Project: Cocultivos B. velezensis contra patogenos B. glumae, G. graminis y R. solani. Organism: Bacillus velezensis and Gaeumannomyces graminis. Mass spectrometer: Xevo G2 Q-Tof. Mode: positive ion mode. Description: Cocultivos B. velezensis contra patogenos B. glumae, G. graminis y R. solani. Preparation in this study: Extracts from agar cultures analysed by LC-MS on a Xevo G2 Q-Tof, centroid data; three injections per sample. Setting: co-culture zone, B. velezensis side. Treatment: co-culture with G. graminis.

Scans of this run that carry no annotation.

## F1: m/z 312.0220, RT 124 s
70.9389 6
72.9389 8
88.0275 14
91.0554 7
96.0552 5
100.0804 7
102.0504 6
105.0296 5
106.0677 6
123.0882 24
142.8714 5
143.0907 6
148.0287 6
154.0667 7
172.0757 6
180.0645 6
185.0695 7
198.9410 12
207.8754 9
209.8802 53
210.8826 100
210.9413 11
211.0776 7
211.8679 16
211.8806 51
212.0378 9
212.8845 23
212.8958 5
213.8796 6
227.8828 11
229.8843 32
231.0153 6
233.0122 7
233.0426 7
268.1209 9
278.8902 6

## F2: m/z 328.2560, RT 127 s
60.0473 11
67.0596 6
70.0798 6
79.0586 11
81.0725 22
88.0446 19
91.0580 15
93.0715 8
95.0883 8
106.0525 53
107.0872 12
109.1039 6
121.1063 5
135.1235 11
149.1355 4
192.8721 5
209.8772 100
210.8773 11
211.8756 7
227.8900 45
239.2627 4
245.8959 11

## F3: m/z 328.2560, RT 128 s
69.0727 4
79.0571 8
88.0427 21
91.0575 4
93.0737 9
95.0892 11
97.1049 8
106.0526 38
107.0888 6
109.1065 8
155.0487 5
184.0787 4
209.8782 100
210.8778 23
211.8754 10
227.8885 51
228.8847 10
229.8850 5
245.9024 13
246.9006 8

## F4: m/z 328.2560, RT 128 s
60.0488 8
69.0746 4
81.0726 7
88.0429 15
91.0593 5
93.0722 10
95.0876 11
106.0536 32
107.0897 6
135.1186 7
155.9697 5
184.0733 11
192.8692 6
209.8777 100
210.8837 8
211.8755 6
227.8893 39
245.9038 6

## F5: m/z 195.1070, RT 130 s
65.0409 9
77.0418 31
78.0527 8
79.0572 21
80.0676 4
83.0159 6
91.0572 100
103.0573 18
104.0650 12
105.0770 7
107.0524 12
107.0899 6
109.0683 4
115.0563 21
117.0721 18
118.0753 7
119.0899 8
122.9902 4
124.0562 4
134.0774 5
135.0491 7
137.0631 6
138.9554 24
147.0834 5
149.1104 5
156.9656 7
163.0817 5
165.0707 12
177.9985 4

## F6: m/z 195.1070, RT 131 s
67.0366 5
77.0420 42
79.0577 21
83.0172 8
91.0573 100
92.0625 12
93.0720 4
103.0559 7
104.0603 5
104.0692 9
105.0710 8
107.0529 24
107.0882 8
115.0605 8
117.0733 13
118.0807 4
127.0625 9
128.0624 4
135.0843 8
138.9541 39
147.0847 16
156.9596 10
156.9735 8
165.0676 6
166.0780 5
177.0974 11
195.1032 9

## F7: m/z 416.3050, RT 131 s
203.1478 39
204.1508 4
219.1795 100
220.1822 15

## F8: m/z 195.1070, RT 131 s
72.9397 5
77.0399 34
78.0474 14
79.0577 19
80.0590 8
83.0164 9
83.0534 5
91.0579 100
92.0608 12
93.0348 4
93.0775 4
95.0534 5
103.0584 22
104.0661 20
105.0715 14
106.0701 9
107.0520 13
111.0499 5
115.0594 40
117.0699 22
117.0779 7
118.0742 6
120.9468 5
135.0872 7
138.9466 13
138.9534 21
138.9609 19
152.0669 5
156.9664 8
163.0831 6
165.0704 5
177.9924 5

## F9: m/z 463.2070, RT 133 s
71.0542 6
93.0761 6
96.0506 6
105.0717 9
118.0759 6
125.0573 7
137.0485 6
141.0532 6
146.0589 5
151.1157 5
152.0607 6
157.0972 5
162.0911 6
171.0089 5
179.0878 12
179.9984 7
182.0957 5
184.1188 6
197.1324 5
220.0031 7
238.0963 6
245.9910 5
246.1061 11
266.0778 7
267.2154 7
301.1475 100
302.1430 5
308.2451 5
320.2611 5
334.1663 5
336.1076 10
347.8056 15
347.8399 12
365.8368 22
370.7959 6
371.1794 6

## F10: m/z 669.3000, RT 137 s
213.0940 11
217.0878 4
285.0594 11
301.0562 29
303.0708 100
304.0737 21
331.0780 5
389.2119 31
391.2256 35
392.2274 9
445.1975 4
569.2826 6
669.3005 26

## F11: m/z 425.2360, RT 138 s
66.0496 6
68.0534 3
84.0867 3
88.0257 3
89.0345 3
95.0571 4
95.0904 5
106.0796 3
112.0729 3
122.0744 3
145.0748 4
149.0589 10
149.0764 3
167.0910 3
175.1543 3
178.0982 3
195.9863 7
200.9003 3
207.1291 4
219.1031 3
222.0015 4
223.1123 3
227.1125 3
232.1419 3
242.2305 3
246.1215 19
259.1022 55
260.0827 4
260.1092 3
294.1516 4
306.0968 4
314.2043 3
389.2207 5
407.2221 9
408.2390 7
425.2323 100

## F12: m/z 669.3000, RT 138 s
213.0937 8
301.0578 62
302.0624 7
303.0749 100
304.0790 30
389.1952 5
389.2065 5
389.2248 12
391.2294 38
479.1947 6
624.2952 7
669.2930 39
